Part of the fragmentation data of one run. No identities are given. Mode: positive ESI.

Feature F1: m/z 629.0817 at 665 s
{"mz_array": [629.0790, 627.3970, 622.4139, 621.4011, 563.3622, 505.3226, 496.3275, 467.8060, 467.2983, 448.2804, 447.2826, 438.7810, 438.2798, 429.2687, 409.7603, 409.2600, 389.2367, 380.2350, 371.2338, 355.0609, 351.2192, 331.1971, 299.0569, 273.1768, 215.1392, 175.1284, 158.9599, 117.0889],
 "intensity_array": [100, 2, 3, 5, 7, 5, 2, 3, 4, 2, 11, 2, 5, 3, 2, 6, 3, 3, 2, 3, 2, 3, 2, 2, 3, 2, 3, 6]}

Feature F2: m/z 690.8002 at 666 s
{"mz_array": [688.4452, 688.1132, 687.7794, 687.4438, 679.4464, 637.3930, 621.4008, 579.3538, 563.3641, 533.3350, 521.3148, 505.3245, 504.3093, 475.2950, 463.2806, 447.2817, 446.2746, 438.2755, 409.2552, 405.2370, 389.2391, 175.1297, 157.1177, 133.0817, 117.0872, 115.0714, 99.0776, 87.0412],
 "intensity_array": [44, 44, 100, 43, 57, 51, 61, 53, 64, 53, 71, 56, 43, 54, 50, 81, 54, 52, 48, 59, 54, 92, 44, 44, 89, 49, 74, 44]}

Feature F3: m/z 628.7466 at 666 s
{"mz_array": [628.7434, 621.4019, 564.3675, 563.3620, 525.3423, 505.3191, 496.3107, 467.7997, 467.2999, 448.2819, 447.2824, 438.7748, 438.2826, 409.2578, 389.2413, 380.7502, 380.2349, 371.2352, 351.2152, 313.1903, 244.1550, 233.1705, 186.1215, 175.1309, 158.9602, 157.1200, 157.1000, 117.0879],
 "intensity_array": [100, 6, 2, 5, 2, 5, 2, 2, 3, 3, 7, 2, 6, 5, 5, 2, 2, 2, 2, 3, 2, 3, 3, 4, 3, 2, 3, 4]}

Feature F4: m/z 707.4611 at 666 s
{"mz_array": [707.4614, 681.4239, 679.4431, 665.4269, 621.4022, 563.3596, 555.3539, 554.3569, 526.3268, 505.3211, 497.3043, 496.3134, 468.2932, 449.2577, 447.2835, 439.2661, 438.2753, 410.2438, 409.2543, 391.2224, 389.2419, 381.2276, 380.2409, 351.2139, 186.1183, 175.1283, 117.0882, 99.0757],
 "intensity_array": [100, 3, 6, 3, 6, 4, 3, 3, 6, 4, 4, 5, 4, 4, 3, 7, 4, 5, 3, 4, 5, 4, 3, 3, 3, 4, 5, 3]}

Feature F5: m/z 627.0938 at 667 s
{"mz_array": [624.4021, 624.0186, 621.4013, 563.3604, 561.3491, 506.3230, 505.3224, 496.3167, 467.7999, 467.2971, 448.2850, 447.2833, 445.2654, 438.7755, 438.2759, 409.7639, 409.2583, 389.2406, 380.2411, 371.2291, 331.2021, 233.1652, 186.1203, 175.1296, 157.1033, 117.0875, 115.0728, 99.0763],
 "intensity_array": [27, 61, 91, 86, 26, 49, 100, 32, 37, 68, 30, 95, 34, 27, 48, 37, 78, 97, 74, 36, 35, 30, 32, 64, 36, 83, 26, 35]}

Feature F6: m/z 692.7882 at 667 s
{"mz_array": [692.7864, 679.4407, 637.3949, 621.4027, 563.3586, 533.3354, 511.3145, 505.3207, 504.3149, 475.2980, 467.2933, 463.2742, 447.2804, 446.2738, 417.2565, 409.2541, 405.2339, 395.2426, 389.2416, 388.2353, 380.2353, 371.2348, 359.2125, 175.1294, 157.1194, 117.0877, 115.0720, 87.0415],
 "intensity_array": [100, 5, 4, 5, 4, 4, 3, 6, 4, 4, 4, 4, 8, 4, 6, 4, 4, 4, 5, 6, 4, 4, 4, 3, 4, 6, 3, 3]}

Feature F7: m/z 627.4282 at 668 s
{"mz_array": [624.0209, 622.4048, 621.3995, 564.3665, 563.3658, 525.3376, 505.3206, 496.3180, 467.7943, 467.3002, 448.2808, 447.2812, 438.7783, 438.2786, 409.7557, 409.2562, 389.2414, 380.2388, 351.2150, 331.2013, 313.1885, 233.1688, 186.1201, 175.1284, 158.9609, 157.1185, 157.1009, 117.0875],
 "intensity_array": [27, 27, 65, 25, 71, 35, 76, 44, 32, 42, 21, 100, 26, 55, 21, 42, 88, 58, 35, 35, 26, 33, 27, 52, 22, 24, 28, 55]}

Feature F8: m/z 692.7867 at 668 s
{"mz_array": [692.7880, 679.4417, 637.3934, 621.4015, 563.3615, 533.3329, 505.3211, 496.3151, 475.2929, 467.2997, 460.2891, 447.2820, 446.2767, 438.2759, 417.2563, 409.2562, 405.2351, 395.2408, 389.2401, 380.2378, 366.2202, 359.2152, 186.1171, 175.1300, 157.1011, 133.0808, 117.0885, 81.0288],
 "intensity_array": [100, 3, 3, 6, 3, 3, 5, 3, 4, 3, 3, 5, 6, 5, 3, 3, 3, 3, 5, 4, 3, 3, 3, 4, 3, 3, 5, 3]}

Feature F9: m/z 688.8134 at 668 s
{"mz_array": [679.4456, 621.4064, 579.3575, 563.3602, 521.3188, 505.3183, 504.3157, 475.2938, 467.2986, 447.2831, 446.2744, 438.2750, 431.2705, 417.7609, 417.2556, 409.2586, 389.2397, 388.7364, 380.2380, 359.2149, 347.1990, 233.1709, 175.1292, 157.1182, 133.0826, 117.0878, 115.0714, 99.0771],
 "intensity_array": [69, 51, 34, 47, 35, 79, 43, 54, 41, 79, 51, 52, 49, 38, 46, 57, 59, 36, 40, 43, 47, 43, 96, 47, 38, 100, 49, 44]}

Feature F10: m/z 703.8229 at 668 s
{"mz_array": [702.1166, 701.7874, 701.4484, 681.4163, 679.4402, 623.3841, 621.3983, 563.3574, 526.8314, 526.3270, 507.3076, 505.3196, 497.8082, 497.3034, 496.3176, 468.2892, 467.2962, 447.2808, 439.2686, 438.2749, 410.2491, 409.2581, 389.2401, 380.2376, 352.2076, 175.1299, 117.0874, 99.0784],
 "intensity_array": [44, 38, 28, 37, 49, 34, 30, 47, 30, 36, 32, 43, 41, 45, 47, 33, 32, 100, 57, 61, 37, 41, 48, 46, 38, 72, 49, 37]}

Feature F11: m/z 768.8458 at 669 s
{"mz_array": [766.1613, 765.8307, 765.4920, 765.1698, 750.8264, 722.1494, 692.4534, 621.4064, 592.3778, 563.3439, 549.3463, 505.3064, 490.3009, 475.2856, 468.2816, 461.7930, 454.2669, 439.2636, 417.2499, 313.1967, 233.1691, 177.1053, 175.1296, 157.1192, 133.0823, 117.0876, 115.0728, 99.0773],
 "intensity_array": [68, 55, 100, 35, 38, 31, 36, 29, 31, 39, 30, 33, 43, 33, 31, 28, 43, 32, 32, 30, 52, 33, 59, 33, 32, 63, 39, 38]}

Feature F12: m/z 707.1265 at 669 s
{"mz_array": [707.1266, 679.4435, 623.3767, 621.4067, 584.3618, 563.3643, 526.3278, 507.3004, 505.3172, 497.3082, 468.7802, 468.2879, 467.2954, 447.2799, 438.2760, 410.2473, 409.2576, 391.2202, 389.2384, 380.2368, 371.2338, 352.2095, 175.1277, 157.1176, 157.0997, 133.0839, 117.0885, 99.0785],
 "intensity_array": [100, 4, 3, 4, 3, 3, 3, 3, 4, 3, 3, 4, 3, 4, 4, 3, 3, 3, 4, 3, 3, 3, 4, 3, 3, 5, 7, 2]}

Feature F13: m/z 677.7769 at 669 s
{"mz_array": [677.7769, 675.4325, 675.1768, 674.9231, 621.3979, 563.3634, 540.3455, 505.3212, 467.2944, 453.7850, 453.2799, 447.2790, 438.2832, 433.2619, 424.2563, 419.2530, 409.2578, 395.2407, 389.2421, 380.2348, 366.2194, 361.2102, 313.1892, 233.1697, 175.1290, 157.1190, 117.0864, 99.0768],
 "intensity_array": [100, 5, 3, 3, 5, 5, 2, 3, 3, 3, 3, 3, 2, 2, 3, 4, 4, 3, 4, 2, 2, 4, 3, 4, 4, 4, 3, 3]}

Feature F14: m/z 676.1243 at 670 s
{"mz_array": [673.4372, 673.1019, 665.4284, 651.4068, 628.7488, 621.4056, 593.3774, 563.3610, 535.3300, 511.3204, 505.3176, 482.3004, 477.2924, 453.2836, 447.2838, 438.2746, 424.2628, 419.2528, 409.2563, 395.2430, 389.2446, 380.2379, 361.2134, 233.1732, 186.1196, 175.1291, 157.0989, 117.0873],
 "intensity_array": [29, 52, 26, 40, 28, 31, 31, 49, 37, 28, 62, 31, 30, 33, 33, 28, 38, 60, 39, 29, 37, 30, 43, 29, 28, 50, 27, 100]}

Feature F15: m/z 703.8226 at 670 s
{"mz_array": [702.1155, 701.7814, 701.4484, 679.4439, 678.1072, 677.7698, 677.4402, 621.4028, 563.3630, 505.3210, 497.3058, 468.2877, 467.2977, 447.2769, 439.2639, 438.2755, 410.2447, 409.2516, 391.2218, 389.2391, 313.1909, 226.9501, 177.1093, 175.1271, 157.1185, 117.0887, 115.0727, 99.0763],
 "intensity_array": [64, 58, 98, 56, 47, 56, 44, 63, 61, 75, 70, 52, 49, 76, 53, 53, 69, 62, 57, 60, 51, 44, 53, 69, 75, 100, 46, 63]}

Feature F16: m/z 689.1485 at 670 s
{"mz_array": [679.4373, 637.3992, 621.3989, 563.3620, 533.3392, 505.3275, 504.3189, 475.2889, 467.8013, 467.2965, 463.2752, 447.2798, 446.7736, 446.2732, 438.2761, 424.2629, 417.2563, 409.2582, 405.2373, 389.2386, 388.2316, 359.2202, 233.1682, 186.1218, 175.1288, 157.1193, 133.0833, 117.0870],
 "intensity_array": [63, 49, 60, 90, 48, 67, 73, 69, 50, 43, 44, 100, 45, 54, 63, 34, 63, 45, 68, 86, 41, 34, 36, 51, 69, 47, 48, 92]}

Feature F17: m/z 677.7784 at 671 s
{"mz_array": [677.7767, 675.4352, 651.4052, 621.3965, 593.3713, 563.3613, 535.3361, 511.3193, 505.3236, 482.8016, 482.3010, 477.2954, 453.7827, 453.2800, 447.2783, 438.2762, 431.2725, 424.2601, 419.2538, 409.2585, 395.2424, 389.2418, 366.2280, 361.2117, 186.1213, 175.1284, 117.0884, 115.0720],
 "intensity_array": [100, 2, 3, 4, 4, 3, 2, 2, 5, 2, 2, 3, 2, 3, 4, 2, 3, 5, 3, 4, 3, 3, 2, 2, 2, 2, 7, 2]}

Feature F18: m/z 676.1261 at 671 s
{"mz_array": [673.1123, 651.4079, 621.4001, 593.3670, 563.3649, 535.3361, 511.3231, 505.3224, 496.3191, 482.2983, 453.2798, 447.2803, 438.2798, 424.2646, 409.2576, 395.7438, 395.2439, 389.2394, 380.2325, 366.2217, 361.2114, 233.1703, 175.1265, 158.9608, 157.1195, 157.1011, 117.0881, 108.0862],
 "intensity_array": [35, 50, 45, 40, 58, 40, 40, 42, 39, 45, 60, 100, 50, 91, 67, 35, 58, 64, 44, 41, 49, 44, 60, 34, 68, 47, 82, 36]}

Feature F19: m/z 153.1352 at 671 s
{"mz_array": [153.1355, 125.1075, 96.0778],
 "intensity_array": [100, 5, 11]}

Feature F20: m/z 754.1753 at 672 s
{"mz_array": [751.4843, 751.1506, 750.8129, 750.4870, 737.4877, 711.4340, 707.1250, 706.7936, 621.4178, 562.3608, 505.3188, 504.3164, 461.2903, 460.2864, 403.2365, 388.2358, 331.1971, 319.1615, 233.1700, 226.9471, 216.9178, 177.1082, 175.1283, 157.1166, 133.0845, 117.0878, 115.0720, 99.0773],
 "intensity_array": [64, 100, 68, 39, 29, 32, 28, 29, 31, 27, 35, 26, 41, 32, 29, 30, 28, 34, 43, 62, 26, 49, 94, 44, 59, 60, 32, 44]}

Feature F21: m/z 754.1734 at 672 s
{"mz_array": [751.4623, 751.1616, 750.8151, 723.4713, 677.7717, 577.3678, 563.3622, 525.3381, 512.3071, 491.3016, 482.3026, 467.2979, 447.2769, 425.2456, 419.2511, 409.2515, 389.2382, 233.1687, 226.9462, 177.1080, 175.1282, 173.0955, 157.1196, 151.0817, 117.0884, 115.0747, 99.0791, 87.0411],
 "intensity_array": [36, 64, 67, 31, 31, 29, 30, 28, 30, 32, 25, 27, 36, 27, 31, 31, 33, 46, 30, 35, 51, 29, 58, 33, 100, 31, 37, 30]}

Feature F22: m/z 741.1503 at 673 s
{"mz_array": [741.1501, 737.4786, 692.7863, 692.4604, 692.1213, 667.4161, 637.3905, 591.3705, 540.3448, 535.3336, 505.3187, 504.3144, 491.3063, 490.2985, 482.2968, 467.3018, 446.2750, 432.2614, 417.7549, 395.2373, 388.2393, 366.2226, 361.2071, 175.1296, 165.0958, 133.0831, 117.0884, 115.0729],
 "intensity_array": [100, 5, 3, 3, 4, 3, 3, 3, 3, 3, 3, 2, 3, 3, 2, 3, 3, 3, 2, 3, 3, 2, 3, 5, 3, 3, 4, 3]}

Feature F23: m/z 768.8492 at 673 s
{"mz_array": [765.1625, 755.4581, 738.4891, 737.4866, 677.7855, 665.4167, 621.3908, 607.3884, 592.8776, 583.3839, 563.3396, 505.3169, 496.3227, 476.2916, 447.2814, 438.2686, 418.2482, 407.2068, 389.2375, 380.2354, 351.2183, 349.1817, 313.1922, 226.9438, 166.0913, 133.0834, 117.0873, 99.0788],
 "intensity_array": [42, 56, 33, 68, 30, 36, 54, 31, 31, 31, 55, 44, 32, 31, 65, 31, 39, 32, 49, 36, 31, 45, 42, 100, 30, 31, 55, 74]}

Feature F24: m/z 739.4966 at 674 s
{"mz_array": [737.4705, 737.1454, 736.8111, 736.4794, 736.1459, 695.4376, 692.4586, 651.4099, 621.4038, 521.3114, 511.3183, 504.8127, 493.2845, 489.3024, 482.3061, 477.2894, 453.2874, 424.2673, 417.2490, 395.2444, 233.1707, 175.1289, 157.1192, 133.0822, 117.0885, 115.0709, 99.0779, 89.0565],
 "intensity_array": [48, 25, 72, 100, 75, 32, 23, 25, 25, 29, 40, 24, 24, 24, 26, 39, 36, 24, 23, 26, 40, 38, 39, 36, 45, 23, 45, 22]}

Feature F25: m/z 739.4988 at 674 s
{"mz_array": [737.4841, 737.1490, 736.8148, 736.4736, 736.1453, 725.4512, 692.1344, 681.4161, 621.4077, 607.3870, 593.3754, 548.3345, 505.3236, 504.3175, 482.3009, 477.2945, 461.2816, 424.2668, 419.2509, 417.2545, 405.2323, 359.2162, 233.1693, 175.1310, 117.0884, 99.0794, 87.0418, 81.0274],
 "intensity_array": [39, 69, 52, 100, 52, 27, 28, 31, 26, 37, 31, 27, 26, 39, 26, 30, 36, 30, 29, 32, 39, 26, 38, 35, 69, 30, 41, 27]}

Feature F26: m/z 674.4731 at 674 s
{"mz_array": [651.4112, 621.3994, 593.3752, 563.3625, 540.3449, 535.3331, 505.3210, 496.3186, 482.3074, 477.2931, 453.2795, 447.2809, 424.2639, 419.2531, 409.7597, 409.2570, 402.2478, 395.2416, 389.2451, 380.2430, 361.2148, 351.2190, 233.1704, 215.1428, 186.1198, 175.1292, 157.1184, 117.0881],
 "intensity_array": [66, 68, 55, 44, 35, 52, 75, 41, 51, 54, 82, 55, 65, 50, 39, 55, 35, 48, 48, 38, 35, 34, 35, 40, 39, 53, 49, 100]}

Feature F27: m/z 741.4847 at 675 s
{"mz_array": [741.4835, 739.4597, 737.4781, 721.8013, 692.1174, 679.4421, 504.3114, 497.3098, 468.2912, 467.3021, 461.2835, 446.2773, 439.2672, 438.2731, 432.2662, 424.2595, 405.2338, 403.2394, 388.2344, 374.2208, 186.1203, 175.1289, 172.1051, 157.1183, 151.0817, 117.0876, 115.0737, 99.0799],
 "intensity_array": [100, 4, 4, 4, 6, 5, 4, 4, 4, 4, 5, 5, 4, 4, 4, 5, 4, 4, 4, 4, 4, 4, 4, 6, 5, 7, 4, 5]}

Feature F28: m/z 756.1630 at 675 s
{"mz_array": [756.1595, 753.4731, 737.4824, 621.3992, 541.3340, 519.8243, 512.3134, 491.3106, 483.2917, 467.3008, 461.2799, 460.2957, 454.2749, 447.2799, 438.2768, 433.2663, 432.2584, 425.2509, 409.2490, 389.2429, 367.2139, 345.2046, 175.1258, 157.1182, 117.0883, 115.0725, 99.0779, 87.0423],
 "intensity_array": [100, 4, 5, 4, 4, 4, 4, 4, 6, 6, 4, 4, 3, 5, 4, 4, 6, 5, 4, 4, 4, 4, 7, 5, 7, 4, 5, 8]}

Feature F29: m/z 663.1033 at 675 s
{"mz_array": [663.1041, 643.4179, 621.4024, 576.3624, 563.3550, 549.3491, 518.3361, 505.3234, 492.3108, 491.3096, 460.2915, 447.2828, 438.2822, 433.2649, 431.2662, 409.7647, 389.2427, 380.2346, 375.2287, 373.2313, 233.1678, 226.9459, 175.1270, 158.9605, 157.1210, 117.0890, 115.0716, 81.0308],
 "intensity_array": [100, 3, 5, 3, 3, 3, 3, 7, 3, 4, 4, 6, 3, 4, 4, 3, 4, 2, 3, 3, 3, 7, 3, 7, 2, 5, 3, 3]}

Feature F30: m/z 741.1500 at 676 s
{"mz_array": [741.1489, 737.4814, 679.4432, 621.4034, 606.3717, 563.3649, 549.3475, 519.3181, 505.3222, 504.3156, 496.3156, 491.3041, 490.2992, 461.2702, 447.2801, 438.2741, 432.2588, 409.2596, 403.2392, 389.2414, 380.2328, 175.1293, 157.1201, 133.0844, 117.0883, 115.0724, 99.0771, 87.0414],
 "intensity_array": [100, 3, 2, 2, 2, 2, 2, 2, 2, 2, 2, 3, 3, 2, 3, 3, 4, 4, 2, 2, 2, 4, 2, 3, 4, 5, 3, 3]}

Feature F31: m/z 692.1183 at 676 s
{"mz_array": [692.1198, 690.1942, 689.9375, 689.6867, 689.4349, 680.4441, 637.3961, 621.4043, 563.3622, 562.3610, 535.3307, 533.3442, 505.3190, 504.3065, 496.3194, 467.2955, 447.2787, 446.2722, 438.2751, 417.2527, 409.2561, 405.2358, 388.2350, 359.2162, 351.2202, 249.1626, 175.1298, 117.0875],
 "intensity_array": [100, 4, 7, 11, 5, 3, 3, 5, 5, 3, 3, 3, 4, 4, 4, 4, 7, 4, 3, 4, 4, 5, 5, 3, 3, 3, 4, 6]}

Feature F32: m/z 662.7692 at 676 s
{"mz_array": [662.7667, 621.3972, 607.3864, 563.3575, 505.3219, 496.3139, 491.3095, 489.3095, 467.2981, 460.7900, 460.2933, 447.2821, 438.2814, 431.2711, 409.2621, 402.2499, 389.2400, 380.2369, 375.2291, 373.2338, 226.9466, 186.1201, 175.1296, 158.9609, 157.1161, 117.0882, 99.0783, 90.9753],
 "intensity_array": [100, 4, 5, 5, 4, 5, 4, 5, 5, 4, 4, 5, 3, 5, 4, 4, 7, 5, 5, 3, 4, 3, 3, 5, 3, 5, 3, 3]}

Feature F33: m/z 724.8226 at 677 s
{"mz_array": [722.8177, 722.4755, 722.1363, 721.8017, 721.4685, 679.4438, 677.7829, 677.4470, 665.4199, 563.3680, 505.3192, 482.3086, 477.2891, 449.2618, 433.2686, 431.2704, 419.2438, 417.7607, 388.2348, 233.1707, 226.9477, 187.1116, 175.1283, 172.1057, 157.1208, 117.0883, 99.0776, 87.0424],
 "intensity_array": [22, 43, 69, 100, 51, 20, 18, 22, 33, 20, 18, 20, 25, 16, 20, 19, 20, 16, 17, 21, 19, 17, 34, 18, 16, 61, 25, 20]}

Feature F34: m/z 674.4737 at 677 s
{"mz_array": [652.4178, 651.4097, 621.4026, 607.3909, 563.3640, 535.3305, 511.3253, 505.3233, 482.3001, 477.2899, 453.2844, 447.2793, 438.2782, 431.2675, 424.2641, 419.2499, 409.2549, 395.7440, 395.2394, 389.2403, 375.2208, 361.2102, 331.2006, 186.1193, 175.1262, 157.1185, 117.0887, 115.0723],
 "intensity_array": [43, 42, 64, 41, 55, 46, 58, 76, 58, 73, 57, 58, 64, 46, 76, 75, 48, 52, 46, 83, 47, 49, 45, 46, 44, 48, 100, 51]}

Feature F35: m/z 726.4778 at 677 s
{"mz_array": [726.4753, 723.4562, 709.4529, 695.4422, 679.4435, 678.1127, 677.4364, 651.4135, 621.4043, 535.3296, 505.3191, 497.8116, 497.3054, 468.2875, 463.2794, 453.2795, 447.2789, 439.2696, 438.2784, 433.2714, 419.2541, 402.2518, 389.2402, 179.1119, 157.1165, 117.0878, 99.0776, 87.0409],
 "intensity_array": [100, 2, 3, 3, 3, 3, 3, 3, 3, 3, 2, 3, 3, 6, 2, 4, 3, 4, 3, 3, 3, 3, 2, 3, 3, 6, 3, 4]}

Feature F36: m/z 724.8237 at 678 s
{"mz_array": [722.4753, 722.1351, 721.8021, 721.4658, 709.4591, 679.4404, 677.4374, 651.4206, 563.3762, 504.3120, 497.3076, 482.2986, 475.2917, 468.2819, 449.2588, 447.2808, 439.2624, 433.2677, 410.2481, 381.7306, 366.2188, 233.1708, 186.1214, 175.1290, 117.0884, 115.0716, 99.0786, 87.0421],
 "intensity_array": [47, 55, 100, 62, 32, 40, 46, 38, 36, 29, 31, 31, 42, 27, 27, 33, 32, 33, 28, 35, 39, 26, 37, 50, 59, 42, 47, 31]}

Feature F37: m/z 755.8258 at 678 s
{"mz_array": [755.8250, 737.4899, 679.4411, 653.3969, 621.4016, 570.3527, 563.3675, 541.3318, 512.8235, 505.3259, 483.2899, 479.2662, 460.2916, 447.2809, 425.2366, 409.2595, 396.7420, 396.2297, 389.2428, 380.2316, 363.1885, 233.1694, 175.1279, 173.0941, 157.1144, 133.0827, 117.0883, 99.0784],
 "intensity_array": [100, 3, 3, 3, 4, 3, 3, 3, 3, 2, 5, 2, 3, 3, 3, 4, 3, 4, 6, 2, 3, 2, 3, 3, 4, 4, 7, 3]}

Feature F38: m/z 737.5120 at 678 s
{"mz_array": [735.8080, 735.4677, 725.4465, 679.4459, 665.4239, 621.4030, 606.3836, 548.3372, 519.3165, 505.3205, 489.3037, 461.7830, 461.2862, 447.2823, 438.2743, 433.2639, 432.7620, 432.2625, 409.2579, 381.2240, 375.2260, 244.1596, 175.1285, 157.1198, 157.0995, 133.0842, 117.0884, 99.0775],
 "intensity_array": [53, 74, 35, 36, 35, 45, 36, 37, 41, 31, 29, 44, 38, 83, 47, 32, 29, 50, 41, 33, 28, 33, 95, 34, 31, 35, 100, 55]}

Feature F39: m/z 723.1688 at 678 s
{"mz_array": [721.4688, 721.1274, 695.4326, 679.4366, 623.3800, 593.3655, 579.3523, 505.3339, 496.3172, 477.2884, 475.2933, 468.7902, 468.2878, 453.2831, 449.2632, 447.2767, 439.2720, 438.2836, 431.2669, 424.2641, 402.2560, 389.2421, 388.2374, 175.1287, 172.1107, 157.1185, 133.0813, 117.0880],
 "intensity_array": [100, 41, 31, 37, 31, 37, 32, 30, 33, 36, 33, 39, 38, 39, 47, 60, 39, 44, 31, 40, 28, 54, 41, 68, 29, 49, 31, 64]}

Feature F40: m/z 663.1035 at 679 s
{"mz_array": [663.1025, 621.3994, 607.3878, 563.3672, 549.3483, 505.3232, 491.3128, 489.3100, 460.2925, 447.2826, 438.7838, 438.2771, 433.2681, 431.7701, 431.2703, 409.7614, 409.2580, 402.7527, 402.2503, 375.2248, 373.2294, 313.1909, 233.1676, 226.9446, 175.1276, 158.9616, 117.0884, 99.0787],
 "intensity_array": [100, 4, 3, 3, 2, 5, 3, 5, 3, 5, 3, 2, 3, 3, 4, 2, 4, 3, 4, 3, 3, 2, 2, 3, 3, 3, 4, 2]}

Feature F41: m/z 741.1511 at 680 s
{"mz_array": [741.1499, 737.4841, 725.4474, 723.4695, 679.4417, 667.4163, 621.4021, 563.3600, 548.3359, 519.3232, 505.3219, 493.2937, 490.2979, 467.2988, 461.2800, 447.2790, 432.2579, 431.2641, 409.2585, 389.2404, 377.2046, 186.1196, 177.1081, 175.1285, 157.1191, 133.0823, 117.0883, 99.0771],
 "intensity_array": [100, 3, 3, 3, 3, 2, 3, 2, 3, 2, 3, 2, 4, 4, 4, 4, 3, 2, 3, 4, 2, 3, 2, 3, 3, 3, 4, 3]}

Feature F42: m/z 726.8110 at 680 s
{"mz_array": [726.8096, 679.4410, 621.4024, 563.3594, 555.3521, 526.3305, 504.3145, 497.8092, 497.3094, 496.3144, 468.2903, 447.2858, 439.2665, 438.2777, 433.2712, 431.2704, 410.2496, 409.7625, 409.2576, 391.2210, 381.2302, 380.2349, 215.1405, 175.1295, 157.1189, 117.0880, 99.0781, 87.0430],
 "intensity_array": [100, 4, 4, 3, 4, 5, 3, 4, 3, 3, 6, 5, 4, 5, 3, 3, 5, 4, 5, 3, 4, 3, 3, 4, 3, 6, 3, 3]}

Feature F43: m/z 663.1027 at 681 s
{"mz_array": [663.1035, 621.4050, 607.3854, 563.3644, 549.3480, 505.3188, 491.3087, 489.8129, 489.3092, 467.2975, 460.2950, 447.2817, 438.7791, 438.2804, 433.2672, 431.7764, 431.2674, 409.2626, 402.2553, 389.2405, 380.2356, 375.2298, 373.2307, 186.1200, 175.1311, 158.9603, 157.1179, 117.0891],
 "intensity_array": [100, 2, 3, 2, 2, 4, 3, 2, 2, 2, 3, 4, 2, 3, 4, 2, 2, 2, 3, 5, 2, 3, 3, 2, 1, 2, 2, 2]}

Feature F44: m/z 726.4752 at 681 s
{"mz_array": [726.4753, 681.4291, 679.4434, 623.3828, 621.3993, 563.3630, 555.3473, 505.3250, 504.3136, 497.3058, 496.3182, 468.2891, 449.2606, 447.2804, 446.2711, 439.2695, 438.2723, 433.2674, 429.2790, 405.2345, 391.2229, 389.2431, 371.2352, 157.1207, 157.0975, 117.0880, 115.0729, 99.0778],
 "intensity_array": [100, 2, 3, 2, 4, 3, 3, 3, 2, 3, 3, 4, 2, 3, 2, 3, 3, 2, 2, 2, 3, 4, 2, 4, 2, 6, 3, 4]}

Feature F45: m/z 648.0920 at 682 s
{"mz_array": [648.0926, 622.4098, 621.4023, 564.3627, 563.3568, 554.8613, 554.3597, 525.3434, 506.3191, 505.3214, 496.3227, 467.8044, 467.2987, 447.2838, 438.7804, 438.2786, 409.2612, 390.2459, 389.2417, 380.2390, 331.2053, 322.1986, 273.1802, 244.1608, 233.1707, 186.1218, 175.1289, 117.0891],
 "intensity_array": [100, 2, 7, 3, 6, 2, 2, 2, 2, 5, 3, 2, 5, 6, 3, 5, 6, 3, 5, 5, 2, 2, 2, 2, 3, 2, 5, 7]}

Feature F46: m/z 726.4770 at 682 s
{"mz_array": [726.4750, 681.4285, 679.4434, 621.4056, 565.3388, 563.3652, 555.3474, 505.3246, 497.3114, 468.2937, 467.3014, 449.2600, 447.2790, 439.2694, 438.2749, 410.2473, 409.2563, 391.2238, 389.2461, 388.2418, 381.2325, 233.1736, 177.1131, 175.1321, 157.1175, 117.0879, 115.0735, 99.0783],
 "intensity_array": [100, 2, 3, 4, 3, 3, 2, 4, 2, 3, 2, 2, 2, 3, 4, 4, 2, 3, 3, 2, 2, 2, 3, 4, 2, 4, 3, 3]}

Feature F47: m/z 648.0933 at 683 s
{"mz_array": [648.0931, 622.4132, 621.3987, 563.3649, 525.8362, 525.3383, 505.3232, 496.8158, 496.3210, 467.8033, 467.2980, 448.2870, 447.2851, 445.2664, 438.7837, 438.2803, 409.7598, 409.2555, 389.2434, 380.7377, 380.2418, 313.1905, 226.9460, 186.1206, 175.1285, 157.1150, 157.0997, 117.0880],
 "intensity_array": [100, 2, 5, 4, 2, 2, 5, 2, 5, 2, 5, 2, 6, 2, 2, 5, 3, 4, 6, 2, 5, 2, 2, 3, 3, 2, 2, 5]}

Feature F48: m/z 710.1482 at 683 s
{"mz_array": [707.4608, 707.1265, 706.7870, 695.4390, 679.4352, 663.0970, 651.4168, 621.4080, 563.3640, 533.3403, 505.3209, 504.3136, 491.3116, 475.2944, 463.2770, 453.2845, 447.2774, 446.2723, 438.2783, 433.2671, 417.2576, 409.7611, 405.2387, 233.1720, 175.1280, 157.1190, 117.0875, 99.0777],
 "intensity_array": [59, 72, 44, 61, 43, 51, 47, 58, 40, 52, 61, 53, 41, 51, 70, 40, 53, 43, 44, 43, 77, 42, 40, 52, 98, 47, 100, 47]}

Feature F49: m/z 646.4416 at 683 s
{"mz_array": [644.0854, 643.7519, 643.4194, 622.4098, 621.4045, 563.3671, 525.3377, 506.3249, 505.3274, 496.8167, 496.3179, 467.8098, 467.3005, 448.2868, 447.2809, 438.7819, 438.2786, 409.7619, 409.2601, 390.2478, 389.2421, 380.2374, 371.2339, 331.2025, 233.1714, 175.1278, 117.0868, 99.0791],
 "intensity_array": [27, 38, 36, 26, 70, 60, 28, 32, 95, 28, 39, 30, 47, 28, 100, 27, 60, 36, 78, 30, 56, 50, 25, 32, 24, 50, 57, 28]}

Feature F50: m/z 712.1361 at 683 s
{"mz_array": [712.1350, 695.4370, 680.4422, 679.4357, 621.4016, 563.3619, 533.3339, 505.3230, 504.3183, 482.3043, 475.3030, 447.2809, 446.2751, 438.7802, 438.2737, 424.2650, 417.2577, 409.2576, 395.2437, 389.2431, 388.2319, 380.2357, 359.2177, 175.1283, 157.1212, 157.1008, 117.0887, 99.0785],
 "intensity_array": [100, 3, 3, 4, 4, 4, 5, 4, 6, 3, 3, 7, 5, 3, 4, 4, 4, 5, 3, 5, 4, 4, 3, 3, 3, 3, 3, 3]}

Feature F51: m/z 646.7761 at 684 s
{"mz_array": [622.4094, 621.4041, 563.3615, 561.3495, 554.3563, 525.8430, 525.3346, 506.3313, 505.3218, 496.3217, 467.2985, 448.2869, 447.2832, 438.7836, 438.2767, 429.2730, 409.7674, 409.2568, 389.2438, 380.2357, 371.2345, 351.2163, 331.2054, 313.1938, 233.1724, 186.1191, 175.1303, 117.0873],
 "intensity_array": [33, 73, 75, 16, 16, 22, 17, 21, 83, 23, 50, 21, 100, 53, 51, 20, 20, 51, 57, 62, 15, 33, 38, 27, 28, 27, 30, 44]}

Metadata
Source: Rattus norvegicus
Acquired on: impact
Study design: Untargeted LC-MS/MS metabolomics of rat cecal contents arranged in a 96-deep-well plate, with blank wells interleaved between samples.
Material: cecal content
Method: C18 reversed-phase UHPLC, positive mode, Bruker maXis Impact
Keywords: GNPS, Metabolomics
